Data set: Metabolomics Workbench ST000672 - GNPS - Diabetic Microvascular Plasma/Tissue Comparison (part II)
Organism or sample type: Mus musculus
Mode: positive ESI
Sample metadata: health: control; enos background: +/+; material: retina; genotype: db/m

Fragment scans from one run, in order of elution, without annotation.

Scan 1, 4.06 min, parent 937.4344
#m/z (Th),Intensity
885.365,100
902.389,16
937.423,5
767.279,4
886.367,3
907.357,2
807.332,2

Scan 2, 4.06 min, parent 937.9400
#m/z (Th),Intensity
885.369,100
886.372,88
937.932,17
902.385,16
903.402,14
767.289,6
768.283,5
807.332,4
887.361,3
689.234,3

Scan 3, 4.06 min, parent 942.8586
#m/z (Th),Intensity
904.332,100
942.861,60
885.361,34
934.345,6
909.371,4
912.816,3
767.287,3

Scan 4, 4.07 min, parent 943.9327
#m/z (Th),Intensity
885.364,100
886.369,64
905.343,51
902.392,11
943.928,10
904.836,9
59.063,9
887.374,7
903.388,7
767.286,6
905.838,5
768.289,5
807.329,3
904.358,3
808.312,3
935.362,2
904.334,2
903.422,2

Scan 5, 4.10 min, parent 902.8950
#m/z (Th),Intensity
885.364,100
886.368,77
767.288,11
807.319,8
768.291,5
902.894,5
689.242,4
808.323,4
649.211,4

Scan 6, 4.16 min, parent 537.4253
#m/z (Th),Intensity
537.427,100
59.063,16
477.231,5
417.292,3
496.182,2
88.116,2
476.930,2
416.023,2
374.305,2
365.076,2
146.153,1
281.057,1
477.307,1
433.310,1
268.993,1
282.054,1

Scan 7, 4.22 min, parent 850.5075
#m/z (Th),Intensity
850.511,100
665.510,52
709.482,18
832.483,4
385.277,3
386.277,3
763.457,3
184.076,3
790.320,2
341.308,2
665.466,1
832.532,1
790.376,1
730.423,1
647.495,1

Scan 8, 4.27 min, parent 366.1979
#m/z (Th),Intensity
279.094,100
88.112,36
366.201,24
201.045,14
349.277,5
307.188,3
306.162,3
331.260,3
324.201,3
349.319,2
349.200,2
282.178,2

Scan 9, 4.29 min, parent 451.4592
#m/z (Th),Intensity
451.460,100
59.063,15
102.127,5
434.438,4
60.083,4
352.351,2
84.083,2
149.022,2
60.066,2
392.295,1
378.381,1
123.114,1
409.243,1
312.316,1
391.098,1
351.344,1
61.085,1
350.350,1
88.114,1
312.330,1
150.024,1
123.124,1

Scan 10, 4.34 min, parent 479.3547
#m/z (Th),Intensity
88.113,100
89.117,24

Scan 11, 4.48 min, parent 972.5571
#m/z (Th),Intensity
695.500,100
955.532,17
88.113,2

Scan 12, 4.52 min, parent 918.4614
#m/z (Th),Intensity
918.462,100
503.187,39
831.424,18
733.461,2
223.973,2
695.500,1

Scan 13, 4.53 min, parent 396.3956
#m/z (Th),Intensity
59.063,100
396.393,80
338.343,21
379.345,8
321.308,5
379.360,4
379.263,4
351.345,3
378.303,3
155.115,2

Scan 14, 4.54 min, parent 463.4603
#m/z (Th),Intensity
463.462,100
428.254,22
390.371,16
446.435,5
123.119,5
446.111,3
445.374,3
324.328,2
324.347,1
179.000,1
58.067,1
289.279,1
177.098,1
446.264,1
445.260,1
428.367,1
307.298,1
180.006,1
376.237,1
88.112,1
295.990,1
446.126,1

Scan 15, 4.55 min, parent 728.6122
#m/z (Th),Intensity
391.283,100
149.023,35
279.159,12
167.034,7
184.071,5
675.509,5
261.152,5
613.559,4
167.051,3
338.339,3
483.326,2

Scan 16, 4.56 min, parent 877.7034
#m/z (Th),Intensity
695.534,100
600.497,81
184.072,78
599.490,74
692.466,27
600.475,19

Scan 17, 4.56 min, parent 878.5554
#m/z (Th),Intensity
878.564,100
693.487,11
184.074,11
695.504,3
820.530,3
791.459,1
802.524,1
742.446,1

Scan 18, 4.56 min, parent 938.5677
#m/z (Th),Intensity
938.560,100
695.496,14
880.513,11
880.565,1
59.064,1
935.555,1
696.495,1

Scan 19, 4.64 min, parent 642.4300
#m/z (Th),Intensity
642.435,100
505.352,93
625.410,71
385.294,61
487.341,36
239.237,19
105.071,6
367.284,5
129.055,2

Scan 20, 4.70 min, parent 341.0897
#m/z (Th),Intensity
341.092,100
165.070,7
228.095,6
229.037,5
152.061,5
167.085,4
251.039,4
265.064,3
102.130,2
296.976,2
254.146,2
254.185,2
91.057,1
88.121,1
139.012,1
98.972,1
219.052,1
215.022,1
159.011,1
153.065,1
144.106,1
59.059,1

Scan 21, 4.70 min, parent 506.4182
#m/z (Th),Intensity
88.114,100
506.418,75
433.387,58
432.378,11
367.338,10
123.118,9
366.334,4
124.120,4
504.869,3
489.450,3

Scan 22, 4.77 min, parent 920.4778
#m/z (Th),Intensity
920.473,100
505.201,50
833.440,21
503.184,5
735.472,1
223.971,1

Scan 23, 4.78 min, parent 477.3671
#m/z (Th),Intensity
477.369,100
59.063,35
86.096,2
352.199,2
88.121,1
404.385,1
394.218,1
84.087,1

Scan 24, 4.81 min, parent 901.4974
#m/z (Th),Intensity
624.501,100
901.491,23
884.529,17
623.498,16
697.513,10
505.201,6
503.458,3
340.289,3
698.528,2

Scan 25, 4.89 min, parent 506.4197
#m/z (Th),Intensity
88.113,100
506.420,91
433.388,23
432.380,6
367.333,5
123.118,3
365.332,3
430.364,3
124.124,2
116.143,2
366.341,2

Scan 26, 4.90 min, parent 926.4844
#m/z (Th),Intensity
926.484,100
649.519,47
839.450,22
909.544,8
697.513,7
184.070,3
596.247,1
921.464,1
909.497,1
881.505,1
839.530,1
363.304,1
743.442,1

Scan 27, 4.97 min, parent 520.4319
#m/z (Th),Intensity
520.437,100
88.113,48
102.129,23
518.817,8
503.313,4
100.123,4
502.478,3
447.379,3
447.400,3
391.288,3
60.084,2
100.114,2
88.080,2
124.119,2
101.117,1
371.116,1
130.160,1

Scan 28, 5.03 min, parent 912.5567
#m/z (Th),Intensity
912.556,100
727.542,49
725.540,22
695.502,12
726.537,10
724.541,3
852.531,2
723.535,2
433.324,2
835.449,1
877.525,1
385.281,1
387.276,1

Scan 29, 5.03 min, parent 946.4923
#m/z (Th),Intensity
946.494,100
531.219,41
859.448,24
901.332,3
503.189,2
761.482,2
223.971,1
761.506,1
623.497,1

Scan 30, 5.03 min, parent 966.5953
#m/z (Th),Intensity
966.597,100
723.537,17
908.558,7
908.529,7
906.474,5
695.516,2
908.611,2
908.636,2
696.482,1
946.490,1
59.064,1

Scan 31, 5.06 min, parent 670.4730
#m/z (Th),Intensity
653.438,100
519.363,77
385.292,46
501.355,29
119.086,20
239.233,15
367.277,3
625.428,3
135.078,2

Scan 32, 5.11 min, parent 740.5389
#m/z (Th),Intensity
740.538,100
350.342,27
551.490,15
88.112,7
625.514,5
722.558,3
184.070,3
549.485,3
599.494,2
723.490,2
364.257,2
625.543,1
577.468,1
119.083,1

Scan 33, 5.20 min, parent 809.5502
#m/z (Th),Intensity
623.501,100
624.504,80
791.541,21
650.518,14
792.518,10
668.474,8
668.508,4
184.072,3
724.462,3
751.569,2
313.274,2

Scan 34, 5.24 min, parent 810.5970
#m/z (Th),Intensity
625.517,100
669.485,36
695.502,9
339.288,8
385.270,3

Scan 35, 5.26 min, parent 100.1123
#m/z (Th),Intensity
55.057,100
100.114,81
83.087,74
53.042,7
58.068,5

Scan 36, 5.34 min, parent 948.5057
#m/z (Th),Intensity
948.500,100
533.236,61
861.471,22
503.187,2
531.202,1
725.544,1

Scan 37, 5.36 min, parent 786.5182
#m/z (Th),Intensity
786.513,100
601.519,77
645.487,52
728.521,5
184.074,4
367.338,2

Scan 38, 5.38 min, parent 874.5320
#m/z (Th),Intensity
874.533,100
691.466,17
815.461,15
614.516,2
669.491,1
871.757,1
689.650,1

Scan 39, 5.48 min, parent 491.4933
#m/z (Th),Intensity
491.490,100
100.114,42
418.403,15
101.116,14
474.466,9
83.091,3
55.059,3
352.360,2
149.026,2
123.117,2
335.336,2
101.073,2
121.100,2
317.321,1
59.064,1
391.294,1

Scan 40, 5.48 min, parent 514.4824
#m/z (Th),Intensity
514.485,100
88.113,92
413.271,37
329.201,18
89.061,11
115.036,4
354.324,3
212.234,2

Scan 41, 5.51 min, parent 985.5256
#m/z (Th),Intensity
985.516,100
900.550,47
717.488,12
841.483,9
751.551,4
925.487,2
878.567,2
590.342,2
941.557,1

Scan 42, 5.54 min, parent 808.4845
#m/z (Th),Intensity
808.492,100
790.532,13
623.507,9
649.515,9
765.440,9
184.073,8
667.458,8
667.480,8
710.600,3
791.526,2
685.488,2
645.496,1
667.513,1
805.980,1
667.545,1
665.514,1
721.596,1
625.532,1
765.479,1
765.499,1
185.069,1
726.509,1

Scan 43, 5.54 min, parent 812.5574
#m/z (Th),Intensity
627.530,100
671.498,36
626.519,7
754.531,6
697.508,6
625.517,6
342.309,3

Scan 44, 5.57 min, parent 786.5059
#m/z (Th),Intensity
645.486,100
786.507,93
601.517,13
385.272,3

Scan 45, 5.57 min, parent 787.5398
#m/z (Th),Intensity
646.489,100
602.520,11
645.487,7

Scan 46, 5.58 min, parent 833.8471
#m/z (Th),Intensity
184.072,100
816.520,57
816.593,38
86.058,29
816.562,19

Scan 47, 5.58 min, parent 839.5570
#m/z (Th),Intensity
698.512,100
697.509,21
696.503,19

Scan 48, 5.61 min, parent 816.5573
#m/z (Th),Intensity
816.551,100
627.534,77
184.073,12
799.526,8
675.511,3
736.518,3
736.580,3
675.482,3
729.505,3
799.572,2
752.497,2
674.504,2
673.515,2
487.311,2

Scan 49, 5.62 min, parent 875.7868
#m/z (Th),Intensity
854.569,100
855.565,87
184.073,39
690.655,29
504.188,10
690.558,9
503.173,9
856.567,8
503.201,6
615.545,6
855.639,5
367.203,4
368.205,4
692.485,4
623.507,3
856.534,3
185.066,3
690.512,3
689.545,3
547.238,2

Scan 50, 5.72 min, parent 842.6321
#m/z (Th),Intensity
695.500,100
651.532,88
701.526,82
653.543,61
699.525,43
655.546,32
184.071,29
836.528,29
657.544,13
700.501,12
652.542,11
783.426,10
385.278,9
354.291,8
699.500,8
565.522,6
341.312,5
705.400,5
625.542,5
185.077,5
341.302,5
471.232,4

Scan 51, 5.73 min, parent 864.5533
#m/z (Th),Intensity
864.560,100
695.501,65
847.561,16
651.534,16
806.569,6
679.559,4
652.540,3
846.614,3
170.058,2
805.549,2
184.071,1

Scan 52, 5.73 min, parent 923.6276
#m/z (Th),Intensity
836.523,100
695.503,75
923.634,45
651.534,10
533.493,2

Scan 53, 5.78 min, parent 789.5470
#m/z (Th),Intensity
648.504,100
604.536,73
603.532,9
647.501,8
731.536,4
184.074,3

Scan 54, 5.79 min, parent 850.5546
#m/z (Th),Intensity
850.559,100
651.531,46
695.499,31
763.454,6
184.073,4
792.545,3
832.578,1

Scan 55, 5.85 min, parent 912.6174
#m/z (Th),Intensity
854.568,100
727.561,98
184.073,8
813.539,5
726.548,3
725.544,3
672.504,3
628.532,2
852.474,2

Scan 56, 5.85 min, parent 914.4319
#m/z (Th),Intensity
869.374,100
914.432,80
856.581,19
729.578,12
751.294,5
633.216,2

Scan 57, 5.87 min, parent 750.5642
#m/z (Th),Intensity
750.560,100
609.486,40
184.074,15

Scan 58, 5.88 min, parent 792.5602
#m/z (Th),Intensity
792.551,100
603.534,38
184.073,19
651.525,7
775.546,4
649.510,1

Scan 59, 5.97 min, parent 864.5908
#m/z (Th),Intensity
723.532,100
806.567,44
184.073,7
679.561,4
385.273,3

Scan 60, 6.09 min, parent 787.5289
#m/z (Th),Intensity
729.589,100
646.489,95
184.073,52
744.464,50
624.507,12
784.991,9
645.487,9
164.008,6
785.067,5
743.456,5
644.427,4
664.497,4
624.531,3

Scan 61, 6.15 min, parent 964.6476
#m/z (Th),Intensity
906.597,100
779.596,53
806.563,30
865.544,23
723.527,18
904.519,17
724.534,14
184.074,12
808.561,5
806.610,4
651.524,4
724.564,3
807.559,3
807.591,3
864.536,3
732.546,3
904.469,3
680.569,2
653.526,2

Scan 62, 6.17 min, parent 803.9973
#m/z (Th),Intensity
783.570,100
662.521,96
184.073,53
782.563,45
784.569,44
663.498,13
623.490,9
759.419,8
478.335,8
784.608,8
782.590,8
618.537,6
185.072,5
661.527,5
628.555,4
623.515,4
621.475,4
782.976,4
125.005,3
784.523,3
782.626,3
662.584,2

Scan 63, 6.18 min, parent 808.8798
#m/z (Th),Intensity
184.073,100
185.076,46
186.078,21
805.995,10
125.000,8
86.098,3
